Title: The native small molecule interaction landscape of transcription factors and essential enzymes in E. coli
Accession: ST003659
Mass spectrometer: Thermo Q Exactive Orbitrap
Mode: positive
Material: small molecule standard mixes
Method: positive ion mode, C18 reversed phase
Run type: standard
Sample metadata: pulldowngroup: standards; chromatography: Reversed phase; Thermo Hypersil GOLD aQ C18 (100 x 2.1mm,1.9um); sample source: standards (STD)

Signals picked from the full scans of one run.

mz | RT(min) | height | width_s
517.461 | 6.87 | 8.4e4 | 29
453.394 | 6.87 | 6.2e4 | 10
353.305 | 6.89 | 6.7e4 | 5
600.467 | 6.89 | 6.4e4 | 17
441.394 | 6.91 | 2.2e5 | 7
517.423 | 6.91 | 7.6e4 | 11
591.460 | 6.91 | 7.1e4 | 50
455.409 | 6.91 | 6.0e4 | 4
302.144 | 6.91 | 5.6e4 | 8
432.331 | 6.92 | 2.8e5 | 6
595.529 | 6.92 | 1.5e5 | 30
455.355 | 6.92 | 1.3e5 | 48
437.288 | 6.92 | 1.2e5 | 7
505.461 | 6.92 | 1.2e5 | 45
407.350 | 6.92 | 7.2e4 | 12
225.149 | 6.92 | 6.9e4 | 21
593.514 | 6.92 | 6.1e4 | 21
381.372 | 6.92 | 5.9e4 | 14
221.154 | 6.92 | 5.3e4 | 11
589.518 | 6.92 | 5.1e4 | 8
475.451 | 6.94 | 2.9e5 | 19
623.469 | 6.94 | 2.0e5 | 4
401.343 | 6.94 | 1.9e5 | 17
329.242 | 6.94 | 1.8e5 | 7
511.472 | 6.94 | 1.8e5 | 16
493.461 | 6.94 | 1.7e5 | 15
514.483 | 6.94 | 1.6e5 | 10
403.251 | 6.94 | 1.3e5 | 5
551.375 | 6.94 | 1.2e5 | 7
479.446 | 6.94 | 1.2e5 | 13
479.410 | 6.94 | 9.8e4 | 80
391.356 | 6.94 | 8.8e4 | 30
581.513 | 6.94 | 6.7e4 | 19
531.476 | 6.94 | 6.6e4 | 20
498.460 | 6.94 | 5.4e4 | 4
451.450 | 6.94 | 5.4e4 | 10
465.466 | 6.96 | 2.7e5 | 12
489.428 | 6.96 | 2.0e5 | 11
603.496 | 6.96 | 1.2e5 | 32
407.185 | 6.96 | 1.2e5 | 5
